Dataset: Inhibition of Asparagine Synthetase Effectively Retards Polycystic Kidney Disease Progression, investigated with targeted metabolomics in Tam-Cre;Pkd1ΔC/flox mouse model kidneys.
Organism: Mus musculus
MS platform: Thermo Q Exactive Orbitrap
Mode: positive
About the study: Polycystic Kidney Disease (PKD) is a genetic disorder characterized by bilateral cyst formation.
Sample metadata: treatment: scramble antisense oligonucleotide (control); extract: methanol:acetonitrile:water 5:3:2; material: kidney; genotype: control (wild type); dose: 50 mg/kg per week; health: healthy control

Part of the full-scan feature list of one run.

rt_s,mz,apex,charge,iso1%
88,219.129,7.6e4,-,-
88,89.008,7.6e4,-,-
89,87.081,2.5e5,-,-
89,101.096,1.4e5,-,-
90,148.977,3.6e5,-,-
90,266.883,1.5e5,-,-
91,139.963,9.6e4,-,-
91,73.532,9.4e4,-,-
91,99.512,1.6e6,-,-
91,236.939,1.4e5,-,-
94,171.993,5.2e5,1,5
95,292.376,1.8e5,-,-
95,99.044,8.1e4,-,-
96,99.512,1.6e6,-,-
96,101.509,1.1e5,-,-
98,255.232,1.2e5,-,-
98,283.263,1.0e5,1,21
98,159.962,9.1e4,-,-
99,159.965,1.2e5,-,-
99,156.966,2.3e5,-,-
100,128.951,8.1e4,-,-
100,176.972,7.7e5,1,3
100,303.884,4.6e5,-,-
100,114.972,2.6e5,-,-
100,200.972,2.5e5,1,10
100,275.889,2.3e5,-,-
101,204.967,1.5e5,-,-
101,186.956,1.5e6,1,5
101,199.988,4.7e5,1,7
101,448.518,1.8e5,-,-
101,448.768,1.5e5,-,-
101,227.103,1.4e5,-,-
101,426.218,1.2e5,-,-
101,282.910,8.8e4,-,-
101,184.961,8.7e4,-,-
102,158.027,7.9e5,1,5
102,149.956,3.9e5,-,-
102,194.118,2.2e5,-,-
102,297.144,1.3e6,1,14
102,397.219,5.1e5,3,46
102,154.050,7.2e4,-,-
103,261.798,3.6e5,3,39
103,304.156,2.4e5,-,-
103,224.613,1.0e5,-,-
103,392.193,9.1e4,-,-
103,227.983,7.5e4,-,-
103,325.174,2.9e5,-,-
103,279.091,2.5e5,-,-
103,203.139,1.7e5,-,-
103,318.929,1.4e5,-,-
103,207.065,1.3e5,-,-
103,98.514,9.4e4,-,-
103,387.957,8.2e4,-,-
103,399.229,6.3e5,-,-
103,384.115,4.8e5,1,15
103,408.732,3.8e5,-,-
103,357.705,3.5e5,2,36
103,340.641,2.9e5,-,-
103,420.898,2.7e5,3,60
103,247.166,2.7e5,-,-
103,242.100,2.7e5,-,-
103,376.208,1.9e5,-,-
103,403.219,1.5e5,-,-
103,193.131,1.5e5,-,-
103,441.219,1.4e5,-,-
103,329.698,1.3e5,-,-
103,128.107,9.2e4,-,-
103,233.150,9.0e4,-,-
103,365.192,1.3e6,2,39
103,279.134,2.2e5,-,-
103,441.546,1.9e5,3,66
103,318.191,1.9e5,-,-
103,257.161,1.5e5,-,-
103,178.123,1.5e5,-,-
103,173.078,9.8e4,-,-
103,356.186,7.7e4,-,-
104,99.014,5.3e5,-,-
104,366.491,5.1e5,-,-
104,528.788,4.4e5,-,-
104,391.225,2.8e5,-,-
104,257.606,1.4e5,-,-
104,340.684,1.4e5,-,-
104,243.183,1.4e5,-,-
104,308.135,8.8e4,-,-
104,443.238,7.2e4,-,-
104,294.820,4.1e5,-,-
104,376.202,3.3e5,-,-
104,248.095,3.3e5,-,-
104,251.100,1.2e5,-,-
104,319.136,1.1e5,-,-
104,268.118,8.8e4,-,-
104,376.124,1.2e6,1,15
104,165.055,8.3e5,-,-
104,364.708,6.1e5,2,46
104,183.065,5.7e5,-,-
104,359.097,5.6e5,1,16
104,228.069,3.9e5,-,-
104,381.079,3.8e5,-,-
104,110.522,2.6e5,-,-
104,376.159,2.3e5,-,-
